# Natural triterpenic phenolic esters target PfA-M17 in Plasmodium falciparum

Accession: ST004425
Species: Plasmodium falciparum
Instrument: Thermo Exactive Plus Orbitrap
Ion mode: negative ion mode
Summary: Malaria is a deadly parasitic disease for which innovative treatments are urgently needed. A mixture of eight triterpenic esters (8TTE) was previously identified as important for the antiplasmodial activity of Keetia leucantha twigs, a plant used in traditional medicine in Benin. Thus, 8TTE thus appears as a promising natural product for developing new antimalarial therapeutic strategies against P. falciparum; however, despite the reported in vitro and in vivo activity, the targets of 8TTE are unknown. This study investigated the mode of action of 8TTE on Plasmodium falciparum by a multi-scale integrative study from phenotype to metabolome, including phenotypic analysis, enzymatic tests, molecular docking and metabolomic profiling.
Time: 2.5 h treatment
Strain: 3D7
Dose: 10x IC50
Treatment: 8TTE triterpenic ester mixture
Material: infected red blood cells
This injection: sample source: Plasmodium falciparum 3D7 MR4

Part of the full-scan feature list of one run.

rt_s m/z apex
829 270.129 5.9e5
830 518.903 9.2e5
830 442.017 2.4e6
830 578.959 2.1e6
830 617.981 8.3e5
831 303.083 2.9e6
831 176.926 9.1e5
831 145.087 7.6e5
831 479.047 5.2e5
831 274.057 5.0e5
832 196.923 1.9e6
832 273.073 1.2e6
832 352.900 1.2e6
832 528.864 4.8e5
833 176.935 1.8e6
833 401.050 1.6e6
833 174.960 2.0e6
834 140.967 1.8e6
834 370.891 1.2e6
834 270.976 6.2e5
834 195.927 5.1e5
834 624.852 2.1e6
835 203.056 6.3e5
835 196.976 7.8e5
835 406.244 5.7e5
836 347.171 2.5e6
836 145.087 2.2e6
836 218.139 2.0e6
836 131.071 1.8e6
836 154.965 7.5e5
836 174.940 7.3e5
837 214.181 3.7e6
838 350.912 6.3e5
838 558.064 6.0e5
838 175.097 1.9e6
839 598.051 1.1e6
839 141.056 1.0e6
839 111.081 4.6e6
839 422.087 3.8e6
839 127.076 9.2e5
839 158.118 8.6e5
840 372.902 1.1e6
840 136.077 9.8e5
841 303.083 2.8e6
841 161.082 1.9e6
841 141.017 9.7e5
841 548.866 9.0e5
842 161.082 2.5e6
843 218.139 3.0e6
843 391.310 1.7e6
843 299.234 5.2e5
843 248.023 1.4e6
845 415.354 4.7e6
845 393.307 5.6e5
845 355.260 2.2e6
845 215.184 2.0e6
845 141.017 1.1e6
846 302.233 4.2e6
846 174.960 1.2e6
846 130.944 5.0e5
846 777.949 1.3e6
847 452.952 3.6e6
847 628.916 8.2e5
848 218.139 3.5e6
848 378.097 9.3e5
850 303.083 8.7e5
850 344.244 5.1e5
850 377.135 5.0e5
851 218.139 3.5e6
851 306.048 1.7e6
851 401.015 1.0e6
851 305.081 9.7e5
852 196.938 1.2e6
853 174.953 1.2e6
853 226.996 7.6e5
853 246.171 6.2e5
853 481.009 6.1e5
854 158.118 1.6e6
854 268.192 8.2e5
855 260.150 1.2e6
856 341.039 1.6e6
856 200.129 5.9e5
858 191.020 5.1e6
859 284.223 1.4e6
859 410.027 6.3e5
859 362.617 4.9e5
860 182.988 3.9e6
860 158.082 6.8e5
861 457.603 7.5e5
861 224.056 5.4e5
862 243.009 7.0e5
863 496.026 1.5e6
863 302.052 1.2e6
863 174.955 1.2e6
863 272.223 8.8e5
864 191.092 4.9e6
864 286.239 3.8e6
864 280.132 8.6e5
864 112.986 5.6e5
864 172.098 2.5e6
865 304.176 2.2e6
865 306.048 2.9e6
865 215.176 1.3e6
868 129.056 1.9e6
868 481.009 8.1e5
869 217.071 2.1e6
869 329.281 1.3e6
869 401.338 7.4e5
870 369.590 1.3e6
872 217.071 4.8e6
872 224.056 1.0e6
872 331.260 6.3e5
872 212.129 6.1e5
874 233.103 1.6e6
874 174.960 7.5e5
875 191.020 3.4e6
875 187.061 7.6e5
876 256.228 7.0e5
876 170.119 5.7e5
876 268.132 2.4e6
876 343.260 8.9e5
877 191.092 4.0e6
877 264.137 6.9e5
879 270.129 8.5e5
879 268.132 2.6e6
879 143.071 2.3e6
879 169.048 7.1e5
880 292.176 9.0e5
880 131.071 1.0e6
881 288.182 4.2e6
881 158.090 4.4e6
881 156.103 4.2e6
881 390.250 1.1e6
882 450.082 8.1e5
882 139.076 7.1e5
883 159.098 8.1e5
883 174.960 5.1e5
883 157.084 4.8e5
884 317.197 5.3e5
884 159.116 4.8e5
884 392.265 2.5e6
884 208.134 1.4e6
885 265.127 5.1e5
885 404.265 9.8e5
885 327.198 7.9e5
885 343.098 7.7e5
886 203.110 1.2e6
886 241.106 8.1e5
888 305.197 1.8e6
889 156.946 3.3e6
889 191.020 2.5e6
889 191.092 3.3e6
890 146.090 2.9e6
890 304.553 2.6e6
890 286.239 2.6e6
890 291.181 5.2e5
890 258.098 5.1e5
890 378.250 4.7e5
891 610.113 4.8e6
892 315.181 4.7e5
892 144.067 4.3e6
892 214.181 3.1e6
893 359.125 9.0e5
893 345.239 1.5e6
893 247.119 8.7e5
894 191.020 2.8e6
895 191.092 3.3e6
895 345.276 3.2e6
895 143.071 2.3e6
895 141.017 2.2e6
895 300.181 6.8e5
895 282.207 3.8e6
896 156.103 2.0e6
896 279.106 9.9e5
896 333.192 9.4e5
896 278.110 5.1e5
897 347.171 3.8e6
898 406.244 1.7e6
898 319.176 4.7e5
899 465.982 4.0e6
899 657.941 2.8e6
899 402.011 2.6e6
899 402.249 2.6e6
899 240.485 6.9e5
899 503.959 6.7e5
900 238.072 5.7e5
901 188.093 2.9e6
901 225.113 2.1e6
901 354.984 6.0e5
901 374.255 5.8e5
902 175.097 5.3e6
902 156.103 4.9e6
902 217.071 3.3e6
903 316.213 1.4e6
903 388.270 7.8e5
903 191.020 3.1e6
903 242.212 1.6e6
903 396.994 5.9e5
904 111.081 4.6e6
904 328.249 4.5e6
904 265.955 2.9e6
904 264.137 2.1e6
904 579.027 1.4e6
904 286.166 1.3e6
904 217.071 4.6e6
905 202.108 8.4e5
906 191.020 3.5e6
906 189.077 1.2e6
906 137.024 7.7e5
907 171.066 2.1e6
907 241.316 1.2e6
907 184.985 8.6e5
907 202.108 1.4e6
908 169.087 6.5e5
908 247.119 5.9e5
908 159.066 2.8e6
908 933.329 1.7e6
908 286.934 1.6e6
908 642.125 1.1e6
908 204.124 6.0e5
909 397.307 1.3e6
909 160.106 1.2e6
909 534.197 5.9e5
909 137.024 3.5e6
909 258.207 1.8e6
910 203.092 7.3e5
911 214.181 3.8e6
911 200.129 9.5e5
911 198.113 5.2e5
911 185.082 2.9e6
912 230.176 5.9e5
912 296.186 2.2e6
912 272.223 9.6e5
913 214.181 3.9e6
913 350.920 3.1e6
913 196.938 5.3e5
913 256.228 1.1e6
913 162.982 8.9e5
913 200.953 5.3e5
913 298.238 5.0e5
914 185.082 4.9e6
914 388.945 2.9e6
914 428.131 8.6e5
914 239.092 6.1e5
915 240.977 2.7e6
915 372.239 5.9e5
915 723.192 2.5e6
915 302.233 1.6e6
915 141.092 8.5e5
915 258.171 7.3e5
915 260.488 7.1e5
915 418.955 6.8e5
915 199.968 4.8e5
916 442.017 2.9e6
916 400.944 2.1e6
916 504.943 9.5e5
916 230.139 8.5e5
916 860.134 7.0e5
916 371.538 2.9e6
916 744.083 1.6e6
916 241.478 7.0e5
917 684.170 9.7e5
917 287.197 8.6e5
917 416.357 8.0e5
917 325.601 6.6e5
918 191.092 2.9e6
918 246.941 2.5e6
918 391.310 9.4e5
919 244.155 3.6e6
919 415.354 2.9e6
919 366.582 5.7e5
919 343.260 1.7e6
919 506.007 1.5e6
920 284.223 3.3e6
920 300.218 8.4e5
920 274.166 3.5e6
920 252.992 1.3e6
921 186.113 1.5e6
921 258.134 6.8e5
921 617.584 6.0e5
922 366.928 7.6e5
923 214.181 3.3e6
923 883.161 1.3e6
923 681.952 6.5e5
923 395.291 6.7e5
923 244.192 6.0e5
923 215.176 5.7e5
924 274.166 4.3e6
924 200.093 1.3e6
924 527.970 1.0e6
924 401.015 8.6e5
924 214.145 8.3e5
924 206.155 1.2e6
925 270.207 2.6e6
925 290.161 1.3e6
927 489.994 4.1e6
927 182.118 5.7e5
927 303.192 2.6e6
927 195.150 1.1e6
927 238.072 9.0e5
927 390.250 5.3e5
928 286.166 2.6e6
928 187.061 6.3e5
928 384.239 5.1e5
929 247.174 5.2e6
929 226.145 4.3e6
929 288.181 3.9e6
929 113.097 1.4e6
929 386.255 7.5e5
930 359.255 2.0e6
930 357.276 5.2e5
930 282.148 4.6e6
930 141.017 1.8e6
930 334.223 1.2e6
930 292.176 1.1e6
930 247.118 9.4e5
931 355.260 7.1e5
931 430.121 7.1e5
932 411.395 7.7e5
934 533.417 2.1e6
934 501.335 1.5e6
934 402.250 8.8e5
934 416.265 8.0e5
934 406.281 1.4e6
934 428.131 7.5e5
934 461.360 7.2e5
934 350.218 7.1e5
935 300.254 2.2e6
935 392.265 1.1e6
936 258.134 6.2e5
937 254.067 1.2e6
940 545.417 6.4e5
941 298.239 4.2e6
943 288.145 1.0e6
943 289.165 1.8e6
946 533.417 1.7e6
950 420.260 1.5e6
950 501.336 5.2e5
950 433.292 1.7e6
950 401.338 1.3e6
950 371.059 6.0e5
950 503.407 5.0e5
950 318.246 4.8e5
951 256.228 3.4e6
953 343.260 2.3e6
953 272.223 1.8e6
953 761.357 6.9e5
954 332.208 5.4e5
957 535.084 1.7e6
957 351.265 8.9e5
958 404.265 1.8e6
958 399.323 1.1e6
958 449.287 9.8e5
959 264.244 6.8e5
961 272.187 5.9e5
963 286.166 1.4e6
964 270.207 3.7e6
964 260.187 1.1e6
964 261.134 4.2e6
964 356.208 1.2e6
965 300.218 1.2e6
965 268.228 1.3e6
965 304.176 6.1e5
966 254.212 1.4e6
968 808.118 1.6e6
968 403.555 1.5e6
969 374.255 1.4e6
970 314.197 1.7e6
970 388.270 1.7e6
970 327.198 9.3e5
970 474.307 6.4e5
971 386.255 6.7e5
971 372.239 5.4e5
971 415.318 4.8e5
972 389.302 7.6e5
972 355.297 5.1e5
972 445.699 5.0e5
972 517.422 2.3e6
972 515.406 1.1e6
975 256.228 1.4e6
975 273.182 1.1e6
975 333.203 5.5e5
976 432.260 1.0e6
977 357.312 4.6e6
977 393.289 9.2e5
977 272.150 7.4e5
977 383.292 6.2e5
977 308.127 5.4e5
978 274.166 5.2e6
981 258.171 3.9e6
982 296.186 9.8e5
983 390.250 4.9e5
984 268.228 3.5e6
984 533.417 1.3e6
984 290.197 8.3e5
984 461.287 8.0e5
984 505.350 5.5e5
985 420.260 4.6e6
985 473.323 4.8e5
985 359.125 1.1e6
